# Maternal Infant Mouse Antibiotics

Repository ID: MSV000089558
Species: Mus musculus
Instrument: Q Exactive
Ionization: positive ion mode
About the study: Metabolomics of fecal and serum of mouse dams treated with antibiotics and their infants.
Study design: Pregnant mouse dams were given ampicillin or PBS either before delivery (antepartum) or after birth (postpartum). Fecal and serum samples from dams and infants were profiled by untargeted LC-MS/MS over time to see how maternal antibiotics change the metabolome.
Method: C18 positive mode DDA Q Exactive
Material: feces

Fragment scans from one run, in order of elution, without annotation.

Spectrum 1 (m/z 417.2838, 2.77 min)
71.086, 6%; 72.081, 13%; 81.070, 8%; 85.029, 7%; 93.070, 13%; 95.086, 5%; 99.080, 6%; 101.060, 5%; 119.086, 9%; 121.101, 7%; 126.091, 5%; 133.102, 6%; 145.101, 7%; 147.081, 5%; 147.117, 12%; 173.133, 6%; 363.302, 5%; 380.125, 6%; 381.313, 6%; 381.856, 5%; 399.321, 5%; 417.283, 100%

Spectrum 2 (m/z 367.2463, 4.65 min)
66.064, 2%; 67.055, 2%; 70.066, 4%; 72.081, 5%; 81.070, 2%; 85.029, 5%; 90.977, 7%; 95.086, 4%; 107.086, 3%; 121.917, 3%; 167.997, 3%; 201.164, 3%; 220.934, 3%; 246.199, 3%; 273.750, 3%; 287.034, 3%; 307.899, 3%; 350.306, 4%; 367.246, 100%

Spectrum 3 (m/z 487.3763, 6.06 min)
55.964, 4%; 58.001, 4%; 67.067, 5%; 69.070, 7%; 78.961, 5%; 80.948, 10%; 86.982, 5%; 90.977, 14%; 95.086, 8%; 108.059, 5%; 109.101, 5%; 111.971, 5%; 165.091, 7%; 216.923, 7%; 226.952, 15%; 253.254, 6%; 299.207, 8%; 322.327, 6%; 414.219, 6%; 428.222, 7%; 487.377, 100%

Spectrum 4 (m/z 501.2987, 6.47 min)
57.070, 7%; 67.904, 6%; 68.017, 5%; 75.899, 7%; 84.081, 6%; 107.086, 7%; 109.101, 10%; 129.960, 7%; 133.122, 6%; 163.055, 7%; 203.068, 10%; 266.078, 7%; 321.277, 19%; 501.298, 100%
